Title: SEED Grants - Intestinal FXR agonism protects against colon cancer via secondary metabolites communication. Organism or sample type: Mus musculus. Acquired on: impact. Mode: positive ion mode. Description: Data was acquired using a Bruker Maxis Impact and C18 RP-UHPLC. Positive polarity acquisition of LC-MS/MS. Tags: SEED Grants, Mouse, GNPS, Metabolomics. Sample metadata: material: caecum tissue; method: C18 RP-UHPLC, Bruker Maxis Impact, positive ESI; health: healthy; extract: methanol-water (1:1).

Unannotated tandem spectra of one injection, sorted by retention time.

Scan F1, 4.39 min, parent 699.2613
129.1006 (98), 136.0734 (109), 139.0511 (87), 184.1054 (77), 197.1146 (136), 211.1335 (999), 212.1379 (221), 396.1007 (72), 416.7494 (71), 541.6492 (69), 578.3503 (84), 622.0320 (110), 658.3242 (73), 697.3228 (73)

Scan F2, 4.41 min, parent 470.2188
182.0960 (114), 183.1023 (999), 184.1059 (129)

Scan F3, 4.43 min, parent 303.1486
119.0715 (61), 120.0799 (34), 158.0950 (31), 183.1025 (48), 196.1111 (167), 197.1178 (999), 198.1209 (179), 210.1280 (57), 211.1337 (474), 212.1398 (162), 230.1524 (46), 286.1572 (41)

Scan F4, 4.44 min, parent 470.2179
182.0961 (100), 183.1022 (999), 184.1062 (133)

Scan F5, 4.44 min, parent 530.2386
182.0971 (30), 183.1025 (188), 184.0874 (54), 197.1186 (30), 224.1077 (81), 225.1134 (999), 226.1161 (104)

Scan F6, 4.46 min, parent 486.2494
182.0947 (22), 183.1022 (34), 196.1118 (227), 197.1187 (999), 198.1213 (315)

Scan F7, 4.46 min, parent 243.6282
146.0596 (37), 155.0839 (23), 163.0626 (37), 166.0760 (37), 167.0774 (20), 169.0877 (44), 180.0830 (23), 181.0876 (54), 182.0956 (179), 183.1024 (999), 184.1061 (160), 196.1111 (63), 197.1179 (435), 198.1229 (102)

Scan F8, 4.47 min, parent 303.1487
120.0803 (55), 158.0941 (40), 182.0941 (41), 183.1024 (78), 196.1119 (205), 197.1184 (999), 198.1227 (165), 210.1255 (99), 211.1346 (522), 212.1387 (114), 215.0742 (128), 230.1551 (44), 243.0694 (76), 286.1558 (55)

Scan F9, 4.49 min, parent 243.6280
118.0638 (36), 146.0570 (42), 147.0427 (39), 163.0624 (41), 166.0768 (56), 168.0783 (36), 169.0865 (48), 181.0871 (34), 182.0961 (255), 183.1024 (999), 184.1064 (148), 196.1125 (43), 197.1178 (319), 198.1246 (62)

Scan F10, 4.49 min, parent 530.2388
182.0951 (22), 183.1023 (265), 184.0858 (60), 224.1071 (107), 225.1129 (999), 226.1166 (166)

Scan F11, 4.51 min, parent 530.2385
182.0954 (47), 183.1022 (260), 184.0865 (82), 224.1076 (103), 225.1124 (999), 226.1166 (144)

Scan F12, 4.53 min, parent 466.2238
182.0955 (55), 183.1027 (295), 196.1111 (101), 197.1180 (999), 198.1207 (131), 237.1138 (43), 255.1238 (39), 466.2195 (47)

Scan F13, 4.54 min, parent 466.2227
182.0948 (65), 183.1021 (316), 184.1049 (75), 196.1124 (105), 197.1176 (999), 198.1216 (96)

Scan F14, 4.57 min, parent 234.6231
91.0470 (96), 116.0489 (162), 144.0473 (90), 155.0820 (93), 166.0739 (81), 172.0400 (188), 181.0869 (151), 182.0957 (169), 183.1021 (999), 184.1058 (158), 196.1123 (120), 197.1187 (937), 198.1220 (232), 200.1041 (117)

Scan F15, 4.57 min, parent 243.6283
91.0483 (72), 99.0625 (97), 116.0494 (79), 144.0434 (120), 155.0825 (43), 172.0388 (212), 181.0865 (116), 182.0951 (257), 183.1025 (999), 184.1057 (144), 196.1115 (155), 197.1182 (964), 198.1220 (184), 200.1056 (76)

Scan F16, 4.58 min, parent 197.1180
153.0691 (69), 154.0754 (153), 155.0836 (510), 156.0851 (93), 166.0758 (116), 167.0815 (45), 168.0922 (66), 180.0831 (74), 181.0872 (314), 182.0937 (402), 183.0970 (50), 194.0952 (25), 195.1015 (65), 197.1179 (999)

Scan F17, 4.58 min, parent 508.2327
140.0668 (139), 196.1106 (208), 197.1165 (999), 198.1209 (319), 210.1272 (136), 211.1343 (310), 225.1139 (574), 314.1320 (142), 355.2630 (166), 411.2484 (762), 412.2584 (147), 429.2578 (379), 430.2552 (158), 508.2283 (321)

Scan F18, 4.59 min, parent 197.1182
153.0720 (108), 154.0765 (242), 155.0830 (831), 156.0853 (98), 166.0744 (154), 167.0835 (100), 168.0919 (105), 180.0816 (127), 181.0866 (368), 182.0936 (501), 183.1012 (62), 194.0935 (38), 195.1032 (79), 197.1179 (999)

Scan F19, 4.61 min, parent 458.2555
149.1335 (42), 159.1145 (35), 171.1205 (35), 182.0957 (73), 183.1026 (246), 184.1047 (68), 196.1092 (196), 197.1180 (999), 198.1216 (132), 199.1512 (46), 202.1737 (35), 212.9598 (38), 252.1422 (34), 357.1907 (41)

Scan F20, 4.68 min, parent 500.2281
183.1026 (83), 184.0859 (52), 197.1175 (42), 210.0908 (107), 211.0973 (999), 212.1003 (128)

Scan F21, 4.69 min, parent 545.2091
393.2106 (205), 409.1869 (189), 411.2206 (551), 412.2215 (140), 429.2313 (760), 430.2365 (190), 447.2405 (482), 465.2549 (215), 491.1796 (213), 509.1906 (307), 527.1973 (999), 528.2019 (289), 543.3278 (144), 545.2105 (462)

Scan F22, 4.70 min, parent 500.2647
196.1113 (22), 197.1180 (326), 198.1213 (51), 210.1273 (57), 211.1335 (999), 212.1369 (165), 500.2636 (262)

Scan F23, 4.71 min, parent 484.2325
183.1025 (20), 196.1112 (124), 197.1181 (999), 198.1212 (130)

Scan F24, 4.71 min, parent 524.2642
197.1216 (48), 198.1188 (29), 211.1360 (94), 220.1090 (54), 224.1066 (38), 225.1104 (123), 234.1281 (96), 235.1338 (999), 236.1401 (300), 331.0801 (337), 332.0827 (36), 429.2270 (35), 522.2446 (33), 524.2657 (527)

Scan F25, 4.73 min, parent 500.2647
196.1116 (68), 197.1180 (431), 198.1215 (65), 210.1274 (134), 211.1338 (999), 212.1372 (190), 485.2407 (21), 500.2644 (235)

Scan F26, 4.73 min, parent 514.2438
182.0957 (31), 183.1021 (309), 184.0863 (73), 211.1339 (34), 224.1063 (99), 225.1128 (999), 226.1163 (142)

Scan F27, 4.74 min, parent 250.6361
98.0560 (27), 146.0588 (31), 163.0620 (30), 182.0968 (27), 183.1028 (29), 196.1108 (220), 197.1181 (999), 198.1229 (154), 199.1268 (20), 211.1343 (91), 212.1426 (43)

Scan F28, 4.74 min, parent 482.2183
196.1116 (124), 197.1180 (999), 198.1209 (127), 357.1589 (23), 358.1648 (40)

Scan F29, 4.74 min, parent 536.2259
142.9383 (72), 145.1314 (72), 183.1018 (232), 184.1053 (164), 196.1116 (125), 197.1184 (999), 198.1209 (310), 211.0981 (353), 212.1047 (98), 225.1117 (561), 226.1163 (256), 227.1156 (77), 229.0868 (78), 536.2255 (747)

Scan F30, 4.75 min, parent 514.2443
182.0962 (61), 183.1029 (350), 184.0865 (74), 184.1044 (49), 197.1186 (45), 211.0958 (21), 211.1349 (48), 224.1068 (92), 225.1131 (999), 226.1170 (140), 413.2672 (40)

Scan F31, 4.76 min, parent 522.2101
173.1321 (70), 183.1057 (177), 184.0912 (76), 187.1526 (84), 197.1154 (159), 211.0970 (473), 211.1425 (89), 212.1019 (173), 215.1464 (76), 234.1242 (91), 235.1337 (376), 236.1366 (83), 485.3710 (183), 522.2132 (999)

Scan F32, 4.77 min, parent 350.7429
184.0060 (109), 196.1116 (178), 197.1170 (122), 216.1332 (108), 225.1029 (140), 233.1884 (135), 246.9934 (112), 287.0655 (150), 293.1356 (123), 330.0734 (188), 331.0631 (148), 348.0840 (999), 349.0822 (290), 350.7430 (185)

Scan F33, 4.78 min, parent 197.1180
153.0691 (123), 154.0768 (232), 155.0830 (650), 156.0865 (58), 165.0671 (27), 166.0753 (147), 168.0910 (53), 180.0798 (55), 181.0873 (338), 182.0944 (673), 183.0990 (95), 194.0958 (34), 195.1029 (152), 197.1188 (999)

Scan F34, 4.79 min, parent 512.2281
182.0980 (31), 183.1021 (323), 184.0861 (87), 197.1190 (53), 210.1263 (24), 211.1333 (94), 224.1065 (93), 225.1125 (999), 226.1159 (169), 255.1256 (32), 386.1617 (28), 413.2682 (23)

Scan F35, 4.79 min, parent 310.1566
137.0600 (65), 162.0545 (347), 166.0924 (111), 196.1112 (141), 197.1175 (959), 198.1231 (127), 210.1266 (128), 211.1326 (999), 212.1367 (90), 221.1288 (152), 228.1381 (103), 229.1422 (178), 246.1483 (131), 254.1404 (73)

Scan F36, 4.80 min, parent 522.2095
183.1001 (43), 197.1184 (107), 211.1349 (88), 217.0650 (62), 220.1102 (154), 224.1091 (38), 234.1276 (117), 235.1338 (999), 236.1387 (254), 268.1282 (54), 355.2679 (36), 501.3753 (43), 502.3702 (37), 522.2073 (232)

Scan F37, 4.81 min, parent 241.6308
98.0550 (273), 106.0684 (69), 153.0708 (68), 166.0766 (105), 172.0387 (75), 182.0950 (158), 183.1004 (198), 195.1022 (55), 196.1096 (143), 197.1189 (999), 198.1135 (89), 210.1232 (90), 211.1326 (274), 212.1377 (69)

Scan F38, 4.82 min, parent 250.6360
98.0549 (312), 99.0606 (39), 106.0701 (175), 163.0632 (42), 166.0760 (43), 172.0391 (76), 182.0946 (42), 196.1116 (159), 197.1179 (999), 198.1213 (152), 210.1256 (47), 211.1336 (294), 212.1389 (63), 214.1208 (47)

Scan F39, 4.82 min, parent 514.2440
182.0963 (28), 183.1023 (199), 184.0866 (59), 224.1066 (88), 225.1131 (999), 226.1160 (145)

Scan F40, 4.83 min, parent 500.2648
196.1116 (59), 197.1180 (205), 198.1218 (29), 210.1272 (121), 211.1336 (999), 212.1371 (153), 500.2646 (78)

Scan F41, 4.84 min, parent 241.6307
92.0504 (84), 98.0563 (228), 106.0713 (76), 107.1151 (72), 120.0632 (77), 159.1180 (78), 168.0846 (78), 183.1006 (79), 196.1080 (289), 197.1182 (999), 198.1222 (134), 210.1288 (113), 211.1318 (307), 212.1360 (77)

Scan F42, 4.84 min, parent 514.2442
182.0949 (33), 183.1024 (234), 184.0866 (64), 224.1060 (102), 225.1128 (999), 226.1163 (128)

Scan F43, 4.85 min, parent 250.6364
97.0476 (34), 98.0548 (198), 106.0721 (111), 167.0829 (65), 172.0385 (112), 177.0797 (32), 183.1017 (63), 196.1104 (178), 197.1178 (999), 198.1196 (156), 210.1240 (56), 211.1333 (216), 212.1389 (112), 214.1190 (73)

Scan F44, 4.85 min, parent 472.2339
182.0969 (151), 183.1023 (999), 184.1050 (130), 199.0993 (38)

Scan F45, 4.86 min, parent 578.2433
210.1269 (105), 211.1336 (999), 212.1368 (160)

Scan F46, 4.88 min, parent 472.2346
140.0689 (57), 182.0966 (135), 183.1022 (999), 184.1053 (248), 189.1628 (43), 199.0993 (99), 199.1434 (50), 211.0953 (83), 211.1332 (44), 251.1296 (38), 408.2325 (45), 427.2125 (40), 445.2216 (77), 463.2330 (50)

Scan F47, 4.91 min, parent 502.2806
196.1119 (117), 197.1178 (942), 198.1209 (148), 210.1270 (93), 211.0990 (40), 211.1334 (999), 212.1373 (161), 487.2576 (40), 502.2809 (590)

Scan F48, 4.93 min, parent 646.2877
196.1120 (105), 197.1179 (999), 198.1207 (137), 211.1340 (24), 469.2465 (24), 470.2532 (195), 471.2585 (59)

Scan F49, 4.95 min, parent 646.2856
110.0706 (24), 158.0797 (24), 186.0924 (106), 196.1108 (69), 197.1176 (999), 198.1218 (128), 211.0970 (37), 211.1333 (62), 221.1169 (26), 225.1143 (69), 226.1190 (42), 470.2528 (135), 471.2585 (33), 644.0108 (36)

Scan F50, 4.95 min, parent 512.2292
183.1023 (119), 184.0866 (205), 224.1071 (95), 225.1129 (999), 226.1159 (145)

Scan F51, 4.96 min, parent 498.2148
183.1020 (96), 184.0864 (69), 197.1176 (22), 210.0912 (112), 211.0974 (999), 211.1331 (58), 212.1006 (101)

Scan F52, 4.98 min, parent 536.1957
181.0859 (30), 183.1013 (53), 197.1173 (115), 234.1297 (24), 235.1332 (53), 262.0539 (97), 263.0588 (999), 264.0619 (128), 265.0569 (44)

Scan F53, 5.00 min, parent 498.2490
196.1115 (36), 197.1182 (164), 210.1265 (112), 211.0975 (74), 211.1335 (999), 212.1365 (109), 465.2165 (20), 498.2480 (38)

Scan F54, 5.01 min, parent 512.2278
182.0947 (25), 183.1022 (293), 184.0877 (84), 224.1084 (81), 225.1129 (999), 226.1153 (116)

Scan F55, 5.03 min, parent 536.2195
105.0736 (36), 181.0837 (53), 183.1017 (65), 187.1495 (31), 225.1162 (105), 226.1157 (44), 262.0539 (93), 263.0599 (999), 264.0623 (166), 265.0553 (41), 266.1417 (43), 516.3273 (35), 534.3358 (32), 536.2248 (456)

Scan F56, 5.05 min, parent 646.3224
97.0284 (21), 197.1182 (31), 210.1272 (117), 211.1335 (999), 212.1371 (190), 213.1376 (29), 225.1133 (41), 484.2708 (53), 628.3085 (130), 629.3150 (49), 646.3209 (26)

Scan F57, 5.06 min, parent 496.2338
196.1121 (56), 197.1179 (226), 210.1273 (189), 211.1338 (999), 212.1383 (91)

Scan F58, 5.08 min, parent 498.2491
196.1119 (71), 197.1178 (326), 198.1208 (30), 210.1285 (152), 211.1336 (999), 212.1373 (138)

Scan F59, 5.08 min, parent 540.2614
183.1028 (72), 220.1096 (63), 234.1267 (116), 235.1342 (999), 236.1413 (412), 237.1482 (63), 251.1278 (42), 253.1434 (45), 263.0589 (56), 268.1313 (39), 398.1979 (319), 399.1970 (80), 426.1942 (82), 540.2598 (429)

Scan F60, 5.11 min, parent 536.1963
182.0946 (103), 183.1022 (999), 184.1054 (122), 262.0542 (52), 263.0601 (347), 264.0609 (48)

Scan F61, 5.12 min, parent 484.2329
109.0649 (457), 146.0723 (48), 159.1182 (67), 183.1031 (142), 196.1108 (95), 197.1177 (674), 198.0891 (120), 198.1231 (51), 211.1031 (121), 212.1073 (75), 213.1135 (999), 214.1175 (187), 272.1284 (188), 482.2994 (52)

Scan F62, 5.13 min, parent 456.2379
182.0954 (106), 183.1021 (999), 184.1060 (141)

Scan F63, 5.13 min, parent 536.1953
182.0965 (123), 183.1021 (999), 184.1051 (113), 262.0550 (33), 263.0597 (317), 264.0624 (67)

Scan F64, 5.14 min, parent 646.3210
97.0258 (63), 129.0987 (72), 183.1042 (115), 197.1165 (122), 207.1215 (75), 210.1287 (167), 211.1320 (999), 212.1384 (157), 289.1150 (63), 484.2737 (140), 493.2397 (66), 592.1556 (58), 629.3240 (87), 644.0045 (122)

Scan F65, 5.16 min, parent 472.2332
146.0596 (126), 164.0695 (97), 171.1020 (59), 183.1031 (93), 195.1007 (49), 196.1056 (59), 197.1175 (22), 198.0903 (104), 199.0971 (999), 200.0987 (103), 256.1329 (22), 274.1431 (256), 275.1451 (29)

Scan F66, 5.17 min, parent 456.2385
182.0956 (123), 183.1023 (999), 184.1058 (137)

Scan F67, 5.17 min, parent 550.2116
159.0670 (21), 183.1003 (25), 194.0945 (33), 195.1022 (348), 196.1097 (409), 197.1148 (54), 213.1116 (29), 276.0688 (111), 277.0746 (999), 277.1167 (28), 278.0778 (169), 278.1768 (21), 279.0719 (41), 534.2921 (20)

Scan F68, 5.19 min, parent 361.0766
286.0843 (21), 302.0800 (61), 304.0963 (60), 328.0598 (64), 330.0746 (61), 348.0860 (999), 349.0890 (175), 350.0910 (30), 361.0767 (47)

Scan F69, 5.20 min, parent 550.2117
183.1003 (36), 194.0973 (30), 195.1027 (412), 196.1102 (445), 197.1125 (69), 211.1335 (30), 213.1131 (44), 228.0964 (27), 276.0695 (63), 277.0744 (999), 278.0794 (175), 279.0741 (43), 335.1950 (30)

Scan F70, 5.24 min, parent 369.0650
286.0854 (23), 287.0702 (65), 302.0842 (54), 303.0835 (22), 304.0956 (116), 305.0987 (32), 320.0870 (40), 344.0340 (40), 346.0546 (33), 348.0862 (999), 349.0882 (197), 350.0905 (53), 352.0776 (86), 358.0787 (21)

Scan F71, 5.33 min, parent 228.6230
102.0474 (41), 128.0470 (39), 147.0421 (49), 153.0667 (47), 164.0661 (35), 165.0695 (99), 166.0748 (360), 167.0768 (120), 174.0543 (110), 181.0861 (155), 182.0948 (122), 183.1019 (999), 184.1069 (259), 199.0729 (325)

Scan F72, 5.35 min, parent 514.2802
184.0842 (20), 211.0985 (26), 211.1338 (39), 212.1061 (195), 213.1129 (839), 214.1161 (140), 226.1210 (100), 227.1288 (999), 228.1321 (176), 499.2562 (128), 500.2607 (67), 514.2799 (887)

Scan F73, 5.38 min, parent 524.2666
105.0413 (38), 197.1143 (158), 207.0983 (36), 210.1243 (100), 211.1334 (246), 212.1379 (72), 234.1265 (203), 235.1341 (999), 236.1408 (536), 237.1452 (118), 268.1327 (38), 398.1942 (69), 399.2042 (41), 524.2677 (650)

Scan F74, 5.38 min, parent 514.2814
183.1023 (262), 184.0890 (59), 184.1029 (58), 197.1178 (39), 211.1333 (320), 212.1071 (34), 213.1138 (88), 224.1086 (70), 225.1131 (999), 226.1161 (154), 227.1285 (139), 497.2788 (103), 512.3036 (31), 514.2766 (62)

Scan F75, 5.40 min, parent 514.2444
182.0955 (29), 183.1025 (303), 184.0853 (79), 197.1169 (61), 210.1285 (43), 211.1335 (383), 212.1356 (59), 224.1055 (84), 225.1131 (999), 226.1164 (123), 227.1257 (24), 257.1393 (39), 497.2794 (79), 498.2777 (25)

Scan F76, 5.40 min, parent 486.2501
146.0596 (73), 148.0750 (25), 185.1178 (26), 198.0897 (71), 212.1065 (109), 213.1128 (999), 214.1158 (139), 256.1317 (32), 274.1426 (95), 486.2492 (28)

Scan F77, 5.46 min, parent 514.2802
196.1127 (29), 197.1182 (135), 210.1275 (112), 211.1336 (999), 212.1361 (169), 514.2807 (87)

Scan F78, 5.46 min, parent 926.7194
120.0800 (8), 136.0734 (6), 908.7118 (13), 909.7153 (11), 926.7178 (999)

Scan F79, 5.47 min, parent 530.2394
146.0588 (224), 164.0703 (266), 187.0958 (109), 197.1176 (345), 211.1306 (172), 215.0928 (187), 235.1281 (102), 256.1311 (105), 257.1033 (999), 274.1445 (762), 275.1458 (127), 482.8346 (250), 483.3429 (187), 527.3215 (104)

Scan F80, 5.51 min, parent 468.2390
182.0949 (28), 183.1033 (66), 196.1113 (145), 197.1180 (999), 198.1214 (111)

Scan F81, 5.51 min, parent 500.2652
177.0787 (28), 196.1118 (100), 197.1179 (999), 198.1217 (167), 199.1460 (22), 210.1270 (74), 211.1339 (586), 212.1389 (171), 227.1298 (22), 374.1978 (165), 375.2018 (43), 387.1656 (51), 402.1918 (30), 500.2647 (370)

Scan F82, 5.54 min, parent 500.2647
177.0767 (31), 196.1121 (71), 197.1181 (648), 198.1251 (133), 199.0973 (62), 210.1278 (93), 211.1333 (999), 212.1390 (231), 213.0787 (31), 213.1447 (38), 227.0915 (131), 374.1967 (176), 387.1703 (61), 500.2637 (341)

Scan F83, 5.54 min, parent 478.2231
105.0351 (31), 196.1123 (136), 197.1181 (999), 198.1221 (150), 210.0924 (22), 210.1273 (53), 211.0958 (45), 211.1336 (704), 212.1375 (100), 463.2017 (28), 478.2225 (301)

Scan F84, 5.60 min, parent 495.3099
109.0630 (54), 165.0888 (51), 182.0909 (55), 183.1017 (391), 184.0806 (101), 197.1204 (70), 211.1322 (172), 224.1060 (183), 225.1124 (999), 226.1151 (93), 413.2321 (57), 431.2514 (56), 473.2721 (41), 495.3065 (605)

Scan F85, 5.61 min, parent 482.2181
120.0070 (47), 121.0703 (47), 147.1145 (46), 177.0796 (47), 183.1034 (176), 197.1145 (185), 204.1345 (75), 210.0927 (78), 211.0990 (999), 211.1426 (71), 212.0689 (45), 212.1014 (248), 213.1614 (66), 278.0753 (49)

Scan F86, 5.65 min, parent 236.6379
137.0463 (51), 139.1191 (36), 144.0064 (37), 158.1108 (38), 163.0835 (39), 166.0757 (65), 182.0944 (492), 183.1022 (999), 184.1042 (159), 185.1010 (55), 196.1048 (54), 197.1170 (147), 198.1182 (59), 198.1440 (39)

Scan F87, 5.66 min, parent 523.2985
140.0667 (117), 151.9828 (39), 197.1201 (55), 220.1129 (48), 234.1255 (149), 235.1338 (999), 236.1386 (436), 250.1275 (58), 251.1290 (559), 252.1367 (45), 274.1444 (115), 398.1956 (32), 461.3069 (42), 523.2969 (444)

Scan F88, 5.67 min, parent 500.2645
175.1483 (26), 185.1307 (24), 211.0976 (37), 212.1052 (299), 213.1085 (44), 226.1226 (74), 227.1284 (999), 228.1319 (150), 233.1519 (20), 274.1422 (54), 500.2646 (148)

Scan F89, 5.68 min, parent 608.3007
197.1197 (37), 209.1272 (18), 211.1343 (25), 315.1708 (32), 333.1942 (19), 335.1234 (26), 336.1738 (180), 337.1686 (28), 367.1613 (22), 368.1642 (74), 411.2043 (24), 484.1634 (20), 593.2933 (31), 608.2998 (999)

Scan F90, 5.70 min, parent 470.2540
182.0949 (25), 183.1021 (118), 196.1116 (120), 197.1181 (999), 198.1212 (235), 470.2536 (51)

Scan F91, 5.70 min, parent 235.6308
146.0611 (25), 147.0437 (24), 162.0546 (23), 163.0622 (49), 166.0758 (48), 169.0878 (26), 181.0864 (43), 182.0947 (127), 183.1020 (999), 184.1049 (173), 196.1115 (48), 197.1176 (374), 198.1221 (82)
